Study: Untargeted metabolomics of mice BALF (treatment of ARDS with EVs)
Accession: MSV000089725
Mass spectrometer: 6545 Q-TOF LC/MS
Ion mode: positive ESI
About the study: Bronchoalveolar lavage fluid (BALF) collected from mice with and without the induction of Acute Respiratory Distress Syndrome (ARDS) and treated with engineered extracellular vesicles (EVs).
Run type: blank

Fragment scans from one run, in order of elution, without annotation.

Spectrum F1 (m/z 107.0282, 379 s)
59.006 <1.00>
75.001 <0.60>
89.040 <0.26>
77.037 <0.23>
88.951 <0.12>
80.048 <0.05>
89.018 <0.04>
77.067 <0.02>

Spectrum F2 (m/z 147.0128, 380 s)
68.982 <1.00>
86.993 <0.22>
101.007 <0.19>
102.940 <0.16>
84.960 <0.15>
57.020 <0.14>
117.027 <0.13>
87.019 <0.12>
89.017 <0.11>
97.004 <0.11>

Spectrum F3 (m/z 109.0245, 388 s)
109.024 <1.00>
79.013 <0.36>
84.960 <0.26>
101.009 <0.20>
83.950 <0.10>
89.014 <0.06>
76.997 <0.05>
66.000 <0.02>
79.047 <0.01>

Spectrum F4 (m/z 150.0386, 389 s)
117.988 <1.00>
116.986 <0.69>
84.960 <0.68>
150.037 <0.55>
117.971 <0.51>
119.986 <0.36>
102.948 <0.31>
132.025 <0.23>
87.958 <0.16>
117.950 <0.15>

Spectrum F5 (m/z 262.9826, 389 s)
198.938 <1.00>
184.920 <0.98>
162.110 <0.93>
230.888 <0.63>
120.077 <0.56>
112.895 <0.55>
226.960 <0.55>
212.943 <0.54>
206.903 <0.51>
218.112 <0.48>

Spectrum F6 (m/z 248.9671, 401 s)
198.935 <1.00>
212.943 <0.57>
84.959 <0.48>
204.137 <0.37>
184.960 <0.37>
58.064 <0.28>
97.024 <0.23>
198.989 <0.23>
136.929 <0.21>
156.886 <0.17>

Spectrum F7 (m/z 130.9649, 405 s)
84.960 <1.00>
130.964 <0.31>
102.996 <0.11>
112.942 <0.06>
73.942 <0.05>
102.932 <0.04>
86.973 <0.04>
86.950 <0.02>

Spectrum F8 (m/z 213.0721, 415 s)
84.958 <1.00>
163.012 <0.85>
177.030 <0.81>
149.001 <0.80>
95.085 <0.61>
84.081 <0.51>
180.910 <0.36>
166.925 <0.35>
180.970 <0.32>
118.996 <0.31>

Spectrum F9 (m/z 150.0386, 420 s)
117.988 <1.00>
117.972 <0.53>
119.986 <0.43>
150.038 <0.41>
102.947 <0.34>
116.986 <0.27>
132.026 <0.24>
84.959 <0.22>
85.962 <0.18>
104.963 <0.13>

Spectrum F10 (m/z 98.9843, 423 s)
98.984 <1.00>
70.980 <0.65>
89.978 <0.28>
81.960 <0.13>
61.028 <0.05>
56.963 <0.02>

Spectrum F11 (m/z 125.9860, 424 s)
84.960 <1.00>
125.985 <0.33>
69.983 <0.31>
94.015 <0.15>
68.982 <0.14>
109.023 <0.14>
93.982 <0.12>
109.984 <0.10>
109.950 <0.10>
101.007 <0.08>

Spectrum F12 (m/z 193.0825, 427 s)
193.083 <1.00>
161.018 <0.19>
146.979 <0.18>
174.994 <0.15>
174.974 <0.12>
144.980 <0.10>
166.974 <0.09>
147.013 <0.09>
142.919 <0.08>
165.903 <0.06>
